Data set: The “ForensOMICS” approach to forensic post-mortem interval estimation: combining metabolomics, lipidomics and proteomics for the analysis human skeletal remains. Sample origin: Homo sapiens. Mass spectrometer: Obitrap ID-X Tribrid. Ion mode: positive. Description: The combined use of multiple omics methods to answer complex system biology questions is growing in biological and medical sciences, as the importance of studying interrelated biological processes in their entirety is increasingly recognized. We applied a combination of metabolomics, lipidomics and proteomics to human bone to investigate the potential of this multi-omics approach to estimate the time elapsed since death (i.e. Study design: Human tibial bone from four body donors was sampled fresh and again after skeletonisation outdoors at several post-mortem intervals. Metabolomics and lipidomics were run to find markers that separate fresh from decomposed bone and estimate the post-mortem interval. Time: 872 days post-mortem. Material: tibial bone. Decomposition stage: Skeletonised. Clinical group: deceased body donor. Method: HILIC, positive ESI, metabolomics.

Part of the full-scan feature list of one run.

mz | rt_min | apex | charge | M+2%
757.9968 | 8.10 | 1.1e5 | 2 | -
702.4216 | 8.10 | 1.1e5 | 2 | -
680.4086 | 8.10 | 1.1e5 | 2 | -
647.9311 | 8.10 | 9.8e4 | - | -
121.0837 | 8.10 | 9.6e4 | - | -
614.3699 | 8.10 | 9.4e4 | 1 | -
746.4482 | 8.10 | 8.8e4 | 2 | -
691.9571 | 8.10 | 8.7e4 | 2 | -
625.9180 | 8.10 | 8.7e4 | 2 | -
145.1109 | 8.10 | 7.9e4 | - | -
673.3383 | 8.10 | 7.1e4 | 1 | -
812.4865 | 8.10 | 6.9e4 | 2 | -
611.9024 | 8.10 | 6.9e4 | - | -
710.4191 | 8.10 | 6.7e4 | - | -
173.4588 | 8.10 | 6.1e4 | - | -
881.5927 | 8.10 | 6.0e4 | - | -
796.4117 | 8.10 | 5.4e4 | - | -
666.3930 | 8.10 | 5.4e4 | 1 | -
754.4447 | 8.10 | 5.3e4 | - | -
664.3338 | 8.10 | 5.0e4 | - | -
655.9289 | 8.10 | 4.8e4 | - | -
868.0615 | 8.10 | 4.8e4 | - | -
103.0538 | 8.10 | 4.7e4 | - | -
765.9933 | 8.10 | 4.6e4 | - | -
538.3678 | 8.10 | 4.6e4 | - | -
688.4059 | 8.10 | 4.5e4 | 2 | -
582.3935 | 8.10 | 4.5e4 | - | -
840.4376 | 8.10 | 4.0e4 | - | -
360.8323 | 8.10 | 4.0e4 | - | -
128.0814 | 8.12 | 4.0e5 | - | -
661.8031 | 8.12 | 6.0e4 | - | -
628.6892 | 8.13 | 1.3e5 | - | -
374.8084 | 8.13 | 7.3e4 | - | -
243.0006 | 8.13 | 6.1e4 | - | -
577.8419 | 8.13 | 5.2e4 | - | -
146.1049 | 8.13 | 5.0e4 | - | -
922.5537 | 8.13 | 4.0e4 | - | -
794.6130 | 8.14 | 1.8e5 | - | -
114.0909 | 8.14 | 1.8e5 | - | -
964.5335 | 8.14 | 1.2e5 | 1 | 31
